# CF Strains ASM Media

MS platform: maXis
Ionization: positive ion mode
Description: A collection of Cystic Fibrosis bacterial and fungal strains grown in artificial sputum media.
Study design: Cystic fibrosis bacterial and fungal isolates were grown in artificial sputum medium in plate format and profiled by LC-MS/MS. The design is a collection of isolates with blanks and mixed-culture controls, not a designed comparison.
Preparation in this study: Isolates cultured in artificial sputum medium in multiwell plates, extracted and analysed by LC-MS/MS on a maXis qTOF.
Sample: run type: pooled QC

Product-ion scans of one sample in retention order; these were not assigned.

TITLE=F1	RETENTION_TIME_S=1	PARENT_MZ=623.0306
Peak m/z  intensity
623.0312  100.0
558.0242  32.5
541.0067  13.3
540.0068  66.8
477.9861  27.9
476.9956  10.5
475.9962  25.2
415.9732  11.2
413.9734  13.4
395.9653  9.7
393.9644  18.0
351.9543  11.5
207.9920  9.1
168.0017  9.9

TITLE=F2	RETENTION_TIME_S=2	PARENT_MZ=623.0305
Peak m/z  intensity
623.0346  68.9
558.0195  29.4
540.0093  100.0
478.9774  20.9
477.9884  45.9
475.9967  22.2
455.9894  28.6
433.9895  16.3
415.9710  20.2
413.9791  14.5
373.9631  19.9
333.9486  29.2
289.9995  14.9
289.9374  20.4

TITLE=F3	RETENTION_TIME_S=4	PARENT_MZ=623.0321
Peak m/z  intensity
623.0343  63.0
600.6539  9.9
558.0171  10.8
542.0209  9.8
541.0104  20.1
540.0029  100.0
478.9948  10.7
477.9921  35.1
475.9962  17.4
455.9859  13.7
393.9722  18.0
351.9632  16.6
310.0077  10.3
254.9343  10.3

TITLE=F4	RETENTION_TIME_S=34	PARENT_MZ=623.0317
Peak m/z  intensity
623.0281  100.0
558.0119  30.4
540.0074  58.8
494.0042  12.1
478.9893  15.9
477.9888  20.1
475.9959  16.5
455.9927  11.2
415.9796  15.3
393.9698  18.1
351.9591  12.1
331.9548  12.3
289.9431  18.5
185.9462  12.8

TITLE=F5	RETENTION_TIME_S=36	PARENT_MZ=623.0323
Peak m/z  intensity
623.0285  91.1
558.0143  57.7
540.0051  100.0
477.9873  40.7
475.9920  53.1
457.0013  18.0
455.9861  18.0
413.9779  41.3
393.9722  30.8
351.9582  26.4
331.9546  18.0
289.9400  34.3
269.9395  21.2
267.9509  19.0

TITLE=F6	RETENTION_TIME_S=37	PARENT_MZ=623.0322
Peak m/z  intensity
623.0310  100.0
602.0211  18.3
558.0161  73.4
541.0276  17.6
540.0084  73.6
478.9701  14.7
477.9910  36.9
475.9925  23.5
457.9853  18.5
455.9832  17.0
415.9779  15.6
393.9741  33.7
333.9422  18.7
330.9477  14.9

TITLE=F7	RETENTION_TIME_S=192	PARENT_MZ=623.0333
Peak m/z  intensity
623.0333  100.0
615.5461  12.8
558.0207  48.4
551.1904  13.6
540.0012  64.3
477.9866  22.2
475.9956  15.9
411.9790  12.8
395.9617  13.6
393.9676  14.6
351.9583  14.4
301.0739  32.4
156.0104  14.0
122.0017  15.3

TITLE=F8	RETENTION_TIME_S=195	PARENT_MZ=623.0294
Peak m/z  intensity
558.0129  100.0
540.0038  97.9
513.0410  36.7
477.9921  64.4
475.9925  41.9
457.9772  43.4
415.9924  44.0
413.9828  60.2
393.9731  44.0
353.9619  37.2
351.9654  42.9
339.0302  38.2
289.9435  52.9
279.0821  50.2

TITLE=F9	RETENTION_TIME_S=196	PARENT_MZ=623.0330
Peak m/z  intensity
623.0304  100.0
558.0093  47.1
540.0041  71.4
477.9871  32.0
475.9924  31.3
456.9922  20.1
455.9830  22.4
443.5326  23.2
415.9899  21.9
413.9729  29.2
412.9162  18.5
394.0152  20.6
331.9613  25.3
301.0742  19.5

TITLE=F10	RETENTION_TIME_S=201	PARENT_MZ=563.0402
Peak m/z  intensity
365.0030  4.2
363.0089  4.1
344.9997  5.2
326.9902  3.2
311.0257  6.7
308.9826  4.0
296.0137  2.6
295.0118  17.7
294.0161  15.7
293.0138  100.0
271.0327  5.5
158.0041  2.5
156.0130  8.5
108.0431  2.9

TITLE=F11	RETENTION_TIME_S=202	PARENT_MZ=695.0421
Peak m/z  intensity
612.9834  7.0
599.1150  4.4
599.0118  9.4
598.0143  8.3
597.0154  26.4
580.9999  6.1
580.0016  6.8
578.9948  22.0
293.0078  5.9
273.0272  7.7
272.0372  9.7
271.0317  100.0
158.0083  5.5
156.0113  29.9

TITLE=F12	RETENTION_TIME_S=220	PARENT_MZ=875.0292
Peak m/z  intensity
626.9794  2.0
611.0092  2.0
609.0147  3.4
593.0035  3.9
351.0314  2.6
328.9902  2.2
309.9998  4.0
308.9997  25.0
308.0042  15.4
307.0030  100.0
286.0223  2.1
285.0205  6.0
238.8167  1.8
215.9908  1.7

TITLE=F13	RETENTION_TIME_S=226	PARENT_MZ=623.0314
Peak m/z  intensity
623.0325  95.7
602.0245  15.8
558.0161  26.3
541.0096  17.3
540.0083  100.0
477.9873  27.0
475.9940  38.3
455.9876  21.8
433.9818  15.4
413.9788  26.1
393.9761  43.4
373.9634  21.0
328.9763  19.8
164.9595  14.4

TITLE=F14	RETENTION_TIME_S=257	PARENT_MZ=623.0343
Peak m/z  intensity
623.0303  100.0
558.0217  41.0
541.0098  28.4
540.0109  75.2
477.9934  46.1
477.7270  15.5
476.9900  16.0
457.0059  16.2
455.9897  54.3
393.9697  18.0
290.9276  17.7
289.9437  26.6
269.9397  23.5
250.9197  16.2

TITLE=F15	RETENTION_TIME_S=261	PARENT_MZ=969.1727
Peak m/z  intensity
699.0807  8.1
681.0802  14.5
677.1113  7.8
661.1022  15.1
660.1039  53.3
659.1021  100.0
658.3645  6.4
504.0530  6.2
370.0268  7.7
355.0469  36.7
333.1136  7.9
333.0607  33.8
311.0840  20.3
279.2813  8.1

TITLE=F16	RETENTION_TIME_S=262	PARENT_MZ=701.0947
Peak m/z  intensity
681.0836  3.5
659.1061  3.2
555.9005  3.0
465.0233  3.3
387.0665  3.3
385.0392  4.5
356.0482  16.2
355.0455  100.0
354.9158  2.8
347.4173  2.8
335.0541  4.4
333.1039  5.1
333.0622  42.3
109.0837  2.7

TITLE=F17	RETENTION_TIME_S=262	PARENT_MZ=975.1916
Peak m/z  intensity
681.0723  2.4
665.1105  3.6
661.0888  2.4
659.0922  2.4
357.0429  7.4
356.0977  3.3
356.0469  10.6
355.0449  100.0
335.0634  2.3
334.0601  2.5
333.0612  10.4
311.0795  2.8
305.9438  2.5
221.9415  2.5

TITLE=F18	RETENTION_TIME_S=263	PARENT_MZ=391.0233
Peak m/z  intensity
389.2471  21.0
388.2292  10.1
357.0726  12.3
355.0438  26.8
334.0694  11.2
333.0633  100.0
332.7911  8.1
305.1448  11.4
226.9837  8.9
194.9492  9.6
168.0424  10.7
166.9801  8.9
149.0250  11.2
66.9423  9.9

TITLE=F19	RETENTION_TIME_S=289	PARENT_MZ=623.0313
Peak m/z  intensity
623.0325  100.0
558.0252  62.0
541.0111  19.0
540.0092  79.6
477.9865  33.3
475.9899  40.4
455.9859  42.4
415.9749  16.6
414.9492  17.8
393.9663  27.1
353.9442  18.4
351.9557  15.6
248.9834  23.8
125.9907  18.2

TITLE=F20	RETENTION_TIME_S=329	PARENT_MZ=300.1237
Peak m/z  intensity
286.1061  6.3
270.1017  6.8
269.1002  56.2
268.0954  100.0
240.0977  5.6
213.1098  13.2
212.1065  41.9
211.1075  6.1
185.1164  9.4
184.1116  34.7
156.0846  5.3
155.0755  5.9
137.1001  7.6
129.0679  6.0

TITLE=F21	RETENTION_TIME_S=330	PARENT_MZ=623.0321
Peak m/z  intensity
623.0294  19.0
567.0018  4.2
558.0165  4.2
540.0081  21.5
477.9805  6.1
457.9867  5.5
413.9717  5.5
393.9702  5.9
351.9584  8.0
324.1152  5.3
323.1069  17.4
322.1033  100.0
292.9213  7.0
151.0082  3.9

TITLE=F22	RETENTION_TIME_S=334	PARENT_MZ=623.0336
Peak m/z  intensity
623.0317  100.0
621.4196  56.2
558.0184  21.0
541.0075  19.4
540.0092  61.0
477.9861  30.4
475.9856  22.4
413.9780  24.0
411.9685  22.8
393.9771  21.7
331.9577  22.6
309.9557  19.9
125.9861  24.4
80.9488  21.5

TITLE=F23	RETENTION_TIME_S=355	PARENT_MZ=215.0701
Peak m/z  intensity
213.1147  14.8
213.0473  20.1
212.1058  90.2
195.0350  16.4
187.0075  23.0
185.1149  16.0
184.1129  100.0
183.0998  16.4
145.0756  13.8
135.9714  16.7
128.0605  18.6
120.1360  15.7
82.9787  17.9
51.9490  13.5

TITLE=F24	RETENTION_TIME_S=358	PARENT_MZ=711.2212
Peak m/z  intensity
441.1163  8.0
420.1112  8.7
418.1067  8.5
417.1036  16.0
416.1029  100.0
399.0953  20.8
398.8836  7.6
398.0940  85.4
397.9195  7.8
337.1217  25.1
336.1185  21.5
333.8357  7.7
329.1632  7.3
276.1010  7.4

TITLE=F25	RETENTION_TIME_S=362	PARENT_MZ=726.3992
Peak m/z  intensity
687.0393  16.4
685.4510  12.2
586.0458  11.3
563.1934  9.8
557.9598  9.6
554.8229  11.7
544.4861  10.0
516.7578  10.7
515.7957  14.9
338.1283  10.7
336.1206  100.0
331.1827  11.7
312.2133  12.2
184.0806  19.6

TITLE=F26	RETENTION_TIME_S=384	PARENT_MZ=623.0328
Peak m/z  intensity
623.0309  81.7
559.0464  22.1
558.0153  51.7
540.0119  100.0
477.9958  23.5
455.9853  33.7
373.9753  26.5
297.0110  20.4
288.9315  21.1
287.9546  25.9
233.0035  28.9
229.9578  22.5
149.9766  20.7
125.9925  22.8

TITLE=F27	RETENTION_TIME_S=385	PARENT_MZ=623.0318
Peak m/z  intensity
623.0342  50.1
558.0180  24.1
540.0037  100.0
477.9903  21.3
475.9881  29.2
455.9850  20.9
415.9685  33.4
413.9729  23.9
393.9683  26.2
351.9621  25.1
331.9550  21.1
205.1256  16.9
191.9572  15.8
186.0083  16.7

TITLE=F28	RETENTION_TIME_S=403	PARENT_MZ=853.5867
Peak m/z  intensity
853.5844  100.0
850.6175  13.5
809.0102  12.9
808.0206  11.8
671.1094  10.3
647.0181  11.6
466.3543  13.3
431.1529  13.5
349.0339  13.3
290.0430  11.6
233.1702  13.3
232.9214  11.2
142.9499  16.2
117.0855  24.9

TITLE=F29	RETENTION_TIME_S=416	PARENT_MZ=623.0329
Peak m/z  intensity
623.0292  100.0
558.0112  88.5
541.0063  32.7
540.0056  94.8
477.9846  49.8
455.9876  37.1
435.9794  26.3
413.9682  41.0
393.9785  64.6
353.0056  26.3
351.9705  51.8
290.0059  26.7
264.2701  29.1
226.9713  41.0

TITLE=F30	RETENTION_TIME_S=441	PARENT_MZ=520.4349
Peak m/z  intensity
466.1794  10.7
414.9796  11.8
400.2949  10.9
383.9091  8.7
324.2162  11.4
301.1410  8.4
271.0807  10.5
244.1207  10.2
243.2849  21.9
242.2837  100.0
241.1111  15.1
184.0725  8.9
159.1170  13.5
144.9249  8.9

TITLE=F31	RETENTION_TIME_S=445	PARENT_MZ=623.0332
Peak m/z  intensity
623.0300  100.0
620.6467  16.5
558.0166  30.0
540.0876  20.0
540.0049  74.9
477.9963  45.1
475.9865  23.7
455.9940  21.4
415.9759  18.8
413.9689  17.4
393.9694  25.8
248.9837  24.2
125.9927  16.0
82.9461  20.5

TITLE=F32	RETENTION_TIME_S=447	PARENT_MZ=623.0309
Peak m/z  intensity
623.0338  100.0
558.0135  47.3
540.0028  98.3
538.0076  23.8
494.5879  18.8
475.9991  24.4
455.9878  35.1
393.9721  26.7
333.9526  19.4
329.9696  18.6
290.0066  20.6
289.9507  20.6
283.2689  19.4
248.9239  19.7

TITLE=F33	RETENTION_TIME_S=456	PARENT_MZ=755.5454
Peak m/z  intensity
711.4863  10.1
647.1503  10.5
587.2346  11.4
518.8790  10.1
414.2425  11.7
331.9245  10.5
327.2043  11.0
297.2066  10.5
244.0894  12.7
242.2821  9.9
184.0730  100.0
99.0822  10.8
98.9279  10.5
91.8714  10.3

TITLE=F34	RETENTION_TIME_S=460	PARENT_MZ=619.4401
Peak m/z  intensity
619.4394  100.0
558.0081  27.8
540.0017  62.4
493.8629  38.0
477.9897  58.1
441.7812  23.1
393.9726  23.1
331.9503  26.7
324.7713  22.4
323.2542  22.7
301.1472  25.5
282.3261  29.8
248.9868  27.4
140.9749  23.1

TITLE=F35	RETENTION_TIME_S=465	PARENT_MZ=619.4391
Peak m/z  intensity
619.4369  81.6
558.0226  39.1
554.9874  34.3
540.0069  100.0
520.0303  33.7
515.0427  34.3
475.9965  38.5
415.9747  39.1
393.9803  54.4
337.8363  37.9
289.9395  55.0
269.9921  42.6
177.1273  34.3
131.9523  34.3

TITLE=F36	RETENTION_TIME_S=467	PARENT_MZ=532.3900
Peak m/z  intensity
532.3970  100.0
497.9044  16.0
461.8375  18.7
459.2736  16.0
425.0461  15.3
404.2260  15.7
399.8933  19.8
375.1802  17.9
371.1674  16.8
364.8183  19.8
305.1864  14.2
302.8088  15.3
290.1655  17.5
117.0900  25.7

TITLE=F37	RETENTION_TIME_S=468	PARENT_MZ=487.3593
Peak m/z  intensity
487.3574  100.0
480.1800  11.1
371.1555  9.5
360.1779  9.9
312.9301  8.9
304.9431  13.9
303.1926  10.3
301.1435  9.3
273.1857  12.3
257.2279  8.5
225.1453  8.7
163.0120  10.3
125.0016  11.5
107.0852  12.3

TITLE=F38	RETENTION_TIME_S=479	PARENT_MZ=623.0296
Peak m/z  intensity
623.0310  72.0
620.4462  16.8
619.4801  17.7
559.0066  16.3
540.0065  100.0
478.9889  17.7
477.9808  34.9
475.9868  33.1
455.9911  21.7
413.9760  20.8
393.9639  43.8
289.9416  14.3
273.7476  14.8
186.9601  14.1

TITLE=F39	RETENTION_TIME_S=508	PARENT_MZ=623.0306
Peak m/z  intensity
623.0306  45.7
621.4134  37.6
558.0228  49.8
540.0046  100.0
480.0751  31.0
478.9934  26.1
477.9899  51.8
418.9527  26.5
393.9733  35.9
369.3116  25.7
353.2694  24.5
337.2219  24.5
291.2564  29.4
286.9369  23.7

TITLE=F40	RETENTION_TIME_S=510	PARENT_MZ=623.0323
Peak m/z  intensity
623.0259  100.0
619.3668  21.2
540.0038  94.9
477.9843  19.0
475.9854  24.6
413.9874  18.4
331.9469  24.9
295.2357  19.5
289.9463  26.6
282.2755  28.6
264.2683  28.9
184.0716  26.6
81.0702  19.0
81.0470  20.4

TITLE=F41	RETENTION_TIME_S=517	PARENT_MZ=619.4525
Peak m/z  intensity
605.6243  37.1
604.5947  46.7
540.1812  43.7
540.0049  65.2
508.8803  37.1
490.2915  37.8
477.9919  37.1
409.3056  50.4
264.2681  100.0
236.7541  41.5
233.1774  37.1
204.1507  50.4
175.1342  42.2
138.9126  44.5

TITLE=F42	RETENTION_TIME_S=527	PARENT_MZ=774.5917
Peak m/z  intensity
633.5784  9.3
603.5279  9.8
574.2443  9.3
398.0393  10.3
273.2026  9.0
266.3008  11.6
264.2707  21.7
256.8172  10.3
242.0691  9.0
233.1830  10.5
184.0746  100.0
169.9240  10.5
111.0910  9.3
99.0823  9.8

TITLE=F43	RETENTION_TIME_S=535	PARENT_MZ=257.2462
Peak m/z  intensity
255.1252  7.1
189.0768  8.2
188.0722  37.9
187.0622  7.3
186.0538  11.6
176.0706  13.1
175.0626  100.0
174.0585  8.1
147.0672  38.0
146.0614  27.9
133.0529  7.8
130.0647  11.9
119.0687  7.8
118.9625  6.8

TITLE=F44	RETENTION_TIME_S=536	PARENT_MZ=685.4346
Peak m/z  intensity
685.4351  100.0
676.6628  10.9
596.3938  11.4
553.3322  12.0
547.4714  16.6
274.2710  12.6
264.2703  13.5
237.2251  11.6
204.1448  10.9
187.0374  17.1
186.0736  13.3
178.1762  10.9
175.1247  12.8
89.0562  10.3

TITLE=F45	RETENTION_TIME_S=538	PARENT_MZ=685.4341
Peak m/z  intensity
685.4355  100.0
547.4737  17.7
496.2993  13.1
320.8706  17.7
199.0306  14.1
186.0708  12.5
184.0739  20.1
183.0758  12.9
182.9951  13.1
137.1514  12.5
133.0893  17.5
127.1107  12.7
123.1218  14.3
87.0436  14.5

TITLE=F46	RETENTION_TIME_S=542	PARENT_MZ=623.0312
Peak m/z  intensity
623.0307  100.0
621.4011  37.3
620.5024  36.8
558.0157  89.6
541.0079  84.4
540.0063  91.9
511.0345  40.8
477.9884  70.7
353.9550  46.0
289.9444  36.2
264.2689  70.7
252.9292  37.3
245.9408  35.6
116.0661  44.2

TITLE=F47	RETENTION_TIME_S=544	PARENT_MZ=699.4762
Peak m/z  intensity
699.4808  8.8
680.3084  6.4
661.6227  6.6
577.5161  6.4
562.5161  7.7
301.2264  7.3
291.2109  6.2
233.1748  11.3
215.1387  7.6
186.1198  6.8
184.0735  100.0
146.0878  8.0
117.0900  6.4
80.9505  9.0

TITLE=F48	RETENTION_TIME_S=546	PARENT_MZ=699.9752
Peak m/z  intensity
699.9829  9.4
640.9797  7.9
605.5571  13.9
593.1400  7.9
561.4843  12.2
255.1484  8.2
233.1763  13.7
206.1404  9.5
184.0734  100.0
157.0970  8.7
146.9875  7.9
140.9675  8.1
116.0852  9.0
104.1048  8.3

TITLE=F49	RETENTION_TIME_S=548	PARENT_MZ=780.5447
Peak m/z  intensity
780.5533  32.4
774.4547  13.9
598.5549  18.6
592.5353  14.3
409.1883  11.6
345.2785  14.1
239.2377  11.9
184.0726  100.0
178.9677  13.6
147.0503  12.1
146.9815  23.3
140.9747  13.4
79.8879  11.9
77.0425  13.2

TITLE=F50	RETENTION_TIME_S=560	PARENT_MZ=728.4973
Peak m/z  intensity
728.4905  22.2
726.5626  18.9
725.9485  16.1
686.4382  93.5
685.4338  100.0
591.5349  76.9
589.5186  27.1
369.8044  19.4
273.1951  26.9
244.1667  32.5
186.1261  64.0
184.0718  99.1
117.0893  22.4
99.9844  18.0

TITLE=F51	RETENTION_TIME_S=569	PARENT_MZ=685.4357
Peak m/z  intensity
685.4354  100.0
661.4495  5.5
608.3844  5.3
519.9127  7.5
500.9610  5.2
337.3103  6.2
239.2351  6.1
235.1663  5.7
206.1409  6.1
184.0762  6.7
117.0914  5.8
109.0983  5.4
89.0451  5.1
87.0548  7.0

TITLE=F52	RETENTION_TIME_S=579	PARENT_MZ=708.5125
Peak m/z  intensity
706.4688  9.9
664.4495  15.3
663.4603  22.7
609.4130  10.8
607.3834  29.5
552.3217  19.6
551.3267  30.3
495.2732  11.7
355.2831  9.1
345.3194  10.0
251.2375  9.6
185.0765  10.0
184.0737  100.0
115.0852  9.6

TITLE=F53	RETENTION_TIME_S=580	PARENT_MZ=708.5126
Peak m/z  intensity
706.5280  13.5
663.4586  18.2
608.3926  37.5
607.3895  31.0
591.5265  21.8
563.5018  17.1
552.3336  20.8
551.4052  14.1
551.3253  30.0
495.2710  16.9
203.1378  14.5
185.0737  15.5
184.0734  100.0
170.9618  13.7

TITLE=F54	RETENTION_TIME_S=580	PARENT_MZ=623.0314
Peak m/z  intensity
623.0313  92.6
620.3682  33.2
619.4335  23.3
558.0123  25.6
540.0067  83.2
477.9908  74.1
475.9970  24.4
455.9897  33.5
415.9775  27.8
413.9730  24.1
342.2014  22.2
265.2697  38.3
264.2682  100.0
123.9947  27.8

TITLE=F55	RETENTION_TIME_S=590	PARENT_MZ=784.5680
Peak m/z  intensity
782.6035  24.3
782.5634  23.8
663.4472  13.2
366.2962  11.8
244.1708  35.9
234.1732  14.3
233.1745  26.4
216.1456  12.8
186.1210  21.5
184.0744  100.0
175.1629  11.4
175.1310  26.3
159.1368  11.4
117.0907  26.8

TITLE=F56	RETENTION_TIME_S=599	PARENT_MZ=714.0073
Peak m/z  intensity
577.5181  100.0
575.4996  39.6
341.1905  24.5
233.1735  63.3
203.1281  48.2
200.1228  50.8
184.0757  26.6
175.1308  35.7
164.0081  20.3
160.1060  30.7
117.0930  37.0
109.1041  19.0
99.0800  24.2
87.0427  73.7

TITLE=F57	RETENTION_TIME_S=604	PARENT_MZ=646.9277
Peak m/z  intensity
646.9228  18.1
644.5980  17.7
631.4531  14.0
630.6180  21.2
324.1940  14.0
282.2766  22.9
265.2709  17.1
264.2690  100.0
249.2466  13.8
215.1629  18.4
206.1375  14.9
157.1222  15.3
115.0723  15.6
81.0684  14.9

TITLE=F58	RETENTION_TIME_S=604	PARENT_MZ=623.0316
Peak m/z  intensity
623.0355  100.0
620.3883  28.8
619.3680  32.4
604.6018  29.7
558.0185  29.1
540.0041  67.7
477.9816  33.3
413.9811  25.8
282.2827  75.2
266.2777  22.2
264.2700  71.9
253.3083  25.2
252.2622  26.5
197.0750  24.8

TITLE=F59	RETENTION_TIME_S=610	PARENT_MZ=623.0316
Peak m/z  intensity
623.0283  71.4
558.0172  16.7
540.0070  42.7
494.0103  17.9
478.9983  16.3
455.9834  17.7
415.9897  18.3
393.9760  21.7
331.9515  28.5
282.2775  37.2
264.2699  100.0
252.2668  16.3
225.1691  14.8
96.0779  14.4

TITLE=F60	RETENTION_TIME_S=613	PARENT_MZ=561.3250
Peak m/z  intensity
561.3235  60.2
559.5166  29.8
559.4290  20.0
559.3829  32.4
515.3249  27.8
340.3286  13.5
327.3324  20.4
310.3094  100.0
299.3055  27.4
282.2808  60.9
281.2956  15.0
264.2671  14.8
255.2392  14.6
213.1083  13.7
